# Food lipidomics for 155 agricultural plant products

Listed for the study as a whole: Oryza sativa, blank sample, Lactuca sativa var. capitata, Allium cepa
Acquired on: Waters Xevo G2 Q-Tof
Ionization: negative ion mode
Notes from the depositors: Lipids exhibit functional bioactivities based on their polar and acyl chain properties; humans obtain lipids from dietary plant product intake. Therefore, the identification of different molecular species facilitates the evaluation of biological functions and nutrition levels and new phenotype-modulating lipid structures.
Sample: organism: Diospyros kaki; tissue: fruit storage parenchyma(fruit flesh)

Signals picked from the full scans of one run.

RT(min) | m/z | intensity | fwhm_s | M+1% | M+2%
3.82 | 858.539 | 2.6e2 | 2 | - | -
3.82 | 871.484 | 2.3e2 | 2 | - | -
3.82 | 159.976 | 2.2e2 | 2 | - | -
3.82 | 766.525 | 4.4e2 | 1 | - | -
3.82 | 765.517 | 2.5e2 | 3 | - | -
3.82 | 791.539 | 1.9e2 | 3 | - | -
3.83 | 843.536 | 3.9e2 | 4 | - | -
3.83 | 669.452 | 3.1e2 | 2 | - | -
3.83 | 841.533 | 3.0e2 | 5 | - | -
3.84 | 695.452 | 2.0e2 | 5 | - | -
3.84 | 146.875 | 1.4e2 | 3 | - | -
3.85 | 999.616 | 4.6e2 | 2 | - | -
3.85 | 847.538 | 3.9e2 | 4 | - | -
3.85 | 962.624 | 3.1e2 | 5 | - | -
3.85 | 691.436 | 1.6e2 | 8 | - | -
3.85 | 973.613 | 3.0e2 | 2 | - | -
3.85 | 144.883 | 2.5e2 | 3 | - | -
3.85 | 822.540 | 1.6e2 | 3 | - | -
3.86 | 743.547 | 1.7e2 | 2 | - | -
3.86 | 107.026 | 1.4e2 | 10 | - | -
3.86 | 815.550 | 1.2e2 | 4 | - | -
3.87 | 1011.552 | 4.2e2 | 6 | - | -
3.88 | 813.516 | 3.8e2 | 5 | - | -
3.88 | 829.562 | 2.7e2 | 6 | - | -
3.88 | 814.492 | 1.6e2 | 7 | - | -
3.88 | 1425.052 | 1.4e2 | 3 | - | -
3.90 | 828.547 | 4.4e2 | 4 | - | -
3.90 | 121.042 | 1.8e2 | 6 | - | -
3.92 | 935.462 | 2.8e2 | 4 | - | -
3.92 | 895.415 | 1.8e2 | 5 | - | -
3.93 | 1053.604 | 4.0e2 | 5 | - | -
3.93 | 933.502 | 3.8e2 | 5 | - | -
3.93 | 1579.057 | 2.2e2 | 4 | - | -
3.93 | 119.023 | 1.0e2 | 6 | - | -
3.95 | 115.920 | 1.3e2 | 12 | - | -
3.96 | 790.516 | 4.7e2 | 7 | - | -
3.96 | 954.603 | 4.1e2 | 5 | - | -
3.96 | 660.473 | 3.4e2 | 5 | - | -
3.96 | 792.526 | 2.3e2 | 7 | - | -
3.96 | 136.047 | 1.6e2 | 9 | - | -
3.98 | 299.205 | 4.4e2 | 6 | - | -
3.98 | 813.431 | 2.8e2 | 8 | - | -
4.00 | 686.497 | 3.8e2 | 9 | - | -
4.00 | 144.883 | 2.7e2 | 5 | - | -
4.00 | 106.038 | 1.1e2 | 4 | - | -
4.00 | 137.009 | 1.1e2 | 9 | - | -
4.00 | 775.539 | 9.9e1 | 11 | - | -
4.01 | 1494.049 | 4.0e2 | 5 | - | -
4.01 | 133.010 | 3.7e2 | 10 | - | -
4.01 | 818.539 | 3.6e2 | 10 | - | -
4.01 | 964.616 | 2.5e2 | 7 | - | -
4.01 | 700.492 | 1.5e2 | 6 | - | -
4.01 | 775.488 | 1.5e2 | 8 | - | -
4.03 | 843.561 | 3.8e2 | 10 | - | -
4.03 | 814.558 | 2.7e2 | 10 | - | -
4.03 | 840.574 | 2.1e2 | 8 | - | -
4.05 | 838.417 | 2.0e2 | 8 | - | -
4.07 | 158.971 | 4.5e2 | 6 | - | -
4.07 | 322.710 | 2.0e2 | 10 | - | -
4.07 | 693.460 | 9.6e1 | 6 | - | -
4.10 | 1379.009 | 3.0e2 | 4 | - | -
4.10 | 738.655 | 1.3e2 | 8 | - | -
4.11 | 1421.051 | 3.9e2 | 5 | - | -
4.11 | 844.568 | 1.8e2 | 3 | - | -
4.11 | 101.931 | 1.4e2 | 13 | - | -
4.13 | 1446.060 | 3.3e2 | 6 | 92 | -
4.13 | 917.554 | 2.0e2 | 8 | - | -
4.15 | 148.054 | 2.1e2 | 7 | - | -
4.15 | 134.035 | 1.9e2 | 3 | - | -
4.16 | 726.514 | 3.6e2 | 7 | - | -
4.16 | 845.566 | 2.1e2 | 4 | - | -
4.18 | 799.539 | 1.6e2 | 9 | - | -
4.18 | 119.022 | 1.3e2 | 9 | - | -
4.20 | 1430.028 | 3.0e2 | 6 | - | -
4.21 | 854.542 | 2.4e2 | 7 | - | -
4.22 | 1494.071 | 4.6e2 | 4 | - | -
4.22 | 871.564 | 1.1e2 | 4 | - | -
4.24 | 817.537 | 2.9e2 | 3 | - | -
4.24 | 743.541 | 2.8e2 | 7 | - | -
4.24 | 870.546 | 2.7e2 | 7 | - | -
4.24 | 124.048 | 9.5e1 | 6 | - | -
4.24 | 1496.082 | 1.1e2 | 3 | - | -
4.26 | 876.506 | 4.3e2 | 3 | - | -
4.26 | 1524.087 | 3.1e2 | 3 | - | -
4.26 | 1519.075 | 3.0e2 | 3 | - | -
4.26 | 816.529 | 2.8e2 | 3 | - | -
4.26 | 397.373 | 2.6e2 | 3 | - | -
4.26 | 820.566 | 2.3e2 | 5 | - | -
4.26 | 1525.112 | 1.4e2 | 2 | - | -
4.26 | 814.446 | 1.2e2 | 4 | - | -
4.27 | 838.494 | 3.2e2 | 4 | - | -
4.27 | 159.978 | 2.3e2 | 5 | - | -
4.27 | 195.805 | 1.6e2 | 3 | - | -
4.27 | 695.462 | 1.0e2 | 4 | - | -
4.28 | 219.846 | 2.5e2 | 5 | - | -
4.28 | 669.455 | 2.5e2 | 7 | - | -
4.28 | 808.511 | 2.3e2 | 2 | - | -
4.28 | 841.446 | 2.0e2 | 4 | - | -
4.28 | 133.011 | 2.7e2 | 2 | - | -
4.28 | 322.716 | 2.6e2 | 3 | - | -
4.29 | 123.059 | 1.2e2 | 3 | - | -
4.30 | 1001.656 | 2.0e2 | 2 | - | -
4.30 | 1037.567 | 1.3e2 | 2 | - | -
4.31 | 1048.596 | 2.4e2 | 3 | - | -
4.31 | 957.614 | 2.1e2 | 5 | - | -
4.32 | 1015.578 | 4.4e2 | 4 | - | -
4.32 | 148.053 | 2.2e2 | 5 | - | -
4.32 | 1005.639 | 1.4e2 | 5 | - | -
4.32 | 1017.613 | 1.6e2 | 3 | - | -
4.32 | 142.885 | 1.6e2 | 5 | - | -
4.32 | 197.805 | 1.4e2 | 3 | - | -
4.32 | 794.518 | 9.7e1 | 2 | - | -
4.33 | 795.551 | 2.2e2 | 4 | - | -
4.33 | 134.035 | 1.3e2 | 6 | - | -
4.34 | 942.545 | 3.0e2 | 4 | - | -
4.34 | 1047.612 | 2.5e2 | 4 | - | -
4.34 | 851.520 | 1.7e2 | 2 | - | -
4.34 | 221.841 | 1.1e2 | 6 | - | -
4.34 | 1028.661 | 4.3e2 | 4 | - | -
4.34 | 133.017 | 2.8e2 | 4 | - | -
4.34 | 134.893 | 2.5e2 | 3 | - | -
4.34 | 1018.578 | 1.1e2 | 5 | - | -
4.35 | 1043.615 | 1.7e2 | 3 | - | -
4.35 | 1079.589 | 1.5e2 | 3 | - | -
4.36 | 299.204 | 3.3e2 | 4 | - | -
4.36 | 101.931 | 2.5e2 | 4 | - | -
4.36 | 133.013 | 2.5e2 | 3 | - | -
4.36 | 1062.612 | 1.2e2 | 3 | - | -
4.37 | 1029.655 | 3.0e2 | 3 | - | -
4.37 | 1045.573 | 1.4e2 | 4 | - | -
4.37 | 841.567 | 9.9e1 | 4 | - | -
4.38 | 824.592 | 4.2e2 | 3 | - | -
4.38 | 1058.632 | 3.2e2 | 2 | - | -
4.38 | 691.436 | 2.5e2 | 3 | - | -
4.38 | 1044.590 | 2.0e2 | 3 | - | -
4.38 | 911.531 | 1.2e2 | 4 | - | -
4.39 | 881.564 | 1.2e2 | 3 | - | -
4.39 | 818.573 | 3.8e2 | 8 | - | -
4.39 | 776.545 | 3.7e2 | 2 | - | -
4.40 | 778.559 | 2.2e2 | 1 | - | -
4.40 | 1003.643 | 1.4e2 | 1 | - | -
4.40 | 133.010 | 2.9e2 | 2 | - | -
4.40 | 322.711 | 2.1e2 | 2 | - | -
4.40 | 823.602 | 1.6e2 | 4 | - | -
4.40 | 850.641 | 1.4e2 | 3 | - | -
4.41 | 838.555 | 4.2e2 | 3 | - | -
4.41 | 729.527 | 3.9e2 | 2 | - | -
4.41 | 144.883 | 3.1e2 | 2 | - | -
4.41 | 766.543 | 4.3e2 | 5 | - | -
4.41 | 817.577 | 3.9e2 | 1 | - | -
4.41 | 219.845 | 2.6e2 | 4 | - | -
4.42 | 884.588 | 2.2e2 | 1 | - | -
4.42 | 846.576 | 1.6e2 | 3 | - | -
4.42 | 106.037 | 1.2e2 | 2 | - | -
4.42 | 991.665 | 4.0e2 | 1 | - | -
4.42 | 813.545 | 3.5e2 | 2 | - | -
4.42 | 123.055 | 2.0e2 | 2 | - | -
4.42 | 803.564 | 3.9e2 | 10 | - | -
4.42 | 148.051 | 2.6e2 | 2 | - | -
4.42 | 793.548 | 2.6e2 | 3 | - | -
4.42 | 130.040 | 2.2e2 | 2 | - | -
4.42 | 144.921 | 1.2e2 | 2 | - | -
4.43 | 814.500 | 3.8e2 | 1 | - | -
4.43 | 693.448 | 3.0e2 | 2 | - | -
4.43 | 320.712 | 1.7e2 | 2 | - | -
4.43 | 122.035 | 1.2e2 | 10 | - | -
4.44 | 860.405 | 1.4e2 | 3 | - | -
4.45 | 842.586 | 3.5e2 | 4 | - | -
4.45 | 142.883 | 2.4e2 | 8 | - | -
4.45 | 796.523 | 1.8e2 | 2 | - | -
4.45 | 714.498 | 1.5e2 | 5 | - | -
4.45 | 411.379 | 1.0e2 | 4 | - | -
4.46 | 829.585 | 4.0e2 | 6 | - | -
4.46 | 822.580 | 2.8e2 | 5 | - | -
4.47 | 784.520 | 4.1e2 | 5 | - | -
4.47 | 795.559 | 2.9e2 | 3 | - | -
4.47 | 1436.050 | 1.6e2 | 3 | - | -
4.48 | 814.587 | 4.1e2 | 7 | - | -
4.48 | 1478.106 | 2.1e2 | 5 | - | -
4.49 | 109.042 | 4.5e2 | 8 | - | -
4.49 | 299.195 | 2.4e2 | 5 | - | -
4.50 | 691.447 | 1.8e2 | 6 | - | -
4.50 | 1591.167 | 1.4e2 | 2 | - | -
4.52 | 1503.131 | 2.5e2 | 6 | - | -
4.53 | 1486.097 | 2.1e2 | 5 | - | -
4.53 | 320.717 | 1.6e2 | 5 | - | -
4.53 | 834.595 | 1.2e2 | 7 | - | -
4.55 | 1528.120 | 4.3e2 | 4 | 84 | -
4.56 | 842.468 | 2.7e2 | 7 | - | -
4.56 | 693.441 | 1.3e2 | 4 | - | -
4.57 | 770.576 | 3.7e2 | 6 | - | -
4.57 | 142.880 | 2.0e2 | 6 | - | -
4.57 | 945.585 | 2.0e2 | 5 | - | -
4.57 | 869.616 | 1.8e2 | 10 | - | -
4.58 | 882.558 | 3.3e2 | 5 | - | -
4.58 | 133.017 | 2.6e2 | 12 | - | -
4.58 | 943.537 | 1.9e2 | 2 | - | -
4.58 | 191.020 | 1.5e2 | 7 | - | -
4.59 | 144.879 | 3.6e2 | 6 | - | -
4.60 | 863.618 | 3.5e2 | 4 | - | -
